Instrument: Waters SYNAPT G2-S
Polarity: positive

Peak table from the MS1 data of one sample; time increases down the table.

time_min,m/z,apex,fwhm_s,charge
13.48,108.962,1.7e3,20,-
13.48,122.965,1.6e3,13,-
13.48,109.970,1.0e3,20,-
13.48,133.064,9.3e2,25,-
13.48,225.911,7.3e2,16,-
13.48,109.962,7.0e2,13,-
13.48,154.968,4.4e2,24,-
13.48,123.957,3.7e2,20,-
13.48,134.942,3.7e2,52,-
13.48,110.977,2.6e2,41,-
13.54,241.884,1.7e3,20,-
13.62,115.980,6.4e2,20,-
13.62,155.961,5.1e2,15,-
13.62,220.112,2.0e2,20,-
13.68,230.890,1.5e3,28,-
13.68,111.969,1.1e3,39,-
13.68,160.965,8.1e2,28,-
13.68,176.935,3.3e2,23,-
13.68,173.962,2.3e2,31,-
13.68,309.850,1.9e2,23,-
13.73,192.922,1.3e3,39,-
13.73,116.975,1.1e3,39,-
13.73,270.905,5.7e2,24,-
13.73,138.961,5.6e2,41,-
13.73,389.812,5.0e2,20,-
13.73,162.938,3.7e2,23,-
13.73,145.930,3.5e2,52,-
13.73,151.946,3.4e2,31,-
13.73,295.836,3.4e2,35,-
13.73,269.877,2.2e2,20,-
13.73,224.909,2.1e2,63,-
13.73,193.943,2.0e2,55,-
13.81,172.978,1.7e3,39,-
13.81,135.993,8.2e2,47,-
13.81,197.907,5.9e2,52,-
13.81,196.411,4.8e2,24,-
13.81,168.917,4.5e2,59,-
13.81,114.962,4.4e2,39,-
13.81,138.964,4.3e2,28,-
13.81,412.764,4.0e2,36,-
13.81,139.964,4.0e2,36,-
13.81,226.394,3.8e2,28,-
13.81,311.836,3.8e2,43,-
13.81,100.933,3.5e2,55,-
13.81,218.912,3.4e2,20,-
13.81,233.877,2.8e2,16,-
13.81,231.961,2.5e2,24,-
13.87,117.935,3.1e3,59,-
13.87,142.967,2.4e3,39,-
13.87,262.858,1.6e3,43,-
13.87,275.889,1.2e3,44,-
13.87,124.957,1.0e3,62,-
13.87,234.863,9.9e2,44,-
13.87,251.899,7.3e2,23,-
13.87,258.885,5.9e2,23,-
13.87,280.867,5.3e2,31,-
13.87,240.392,4.4e2,32,-
13.87,325.869,4.2e2,55,-
13.87,453.785,4.1e2,16,-
13.87,285.884,3.8e2,24,-
13.87,128.971,3.7e2,24,-
13.87,136.464,2.8e2,21,-
13.87,260.892,2.8e2,28,-
13.87,114.937,2.8e2,28,-
13.87,196.887,2.2e2,20,-
13.87,259.855,2.1e2,31,-
13.87,161.097,1.9e2,16,-
13.87,156.994,1.6e2,55,-
13.95,188.938,1.1e3,59,-
13.95,385.837,7.2e2,20,-
13.95,197.914,7.0e2,55,-
13.95,172.863,6.0e2,32,-
13.95,210.933,5.9e2,23,-
13.95,169.913,4.4e2,16,-
13.95,173.983,3.9e2,35,-
13.95,347.855,3.4e2,28,-
13.95,323.834,3.2e2,36,-
13.95,409.761,2.9e2,36,-
13.95,261.920,2.8e2,55,-
13.95,240.896,2.5e2,36,-
13.95,263.857,2.4e2,32,-
13.95,193.940,2.2e2,51,-
13.95,260.886,2.1e2,55,-
13.95,244.914,2.0e2,28,-
14.00,411.757,1.2e3,55,-
14.00,131.963,7.2e2,49,-
14.00,218.868,6.4e2,44,-
14.00,392.815,6.1e2,44,-
14.00,193.950,5.1e2,31,-
14.00,329.846,4.6e2,39,-
14.00,322.893,4.1e2,31,-
14.00,326.867,3.9e2,28,-
14.00,226.966,3.6e2,55,-
14.00,199.944,3.4e2,40,-
14.00,187.406,3.3e2,47,-
14.00,201.927,2.9e2,28,-
14.00,341.845,2.8e2,40,-
14.00,231.912,2.6e2,59,-
14.00,232.867,2.6e2,23,-
14.00,153.920,2.6e2,55,-
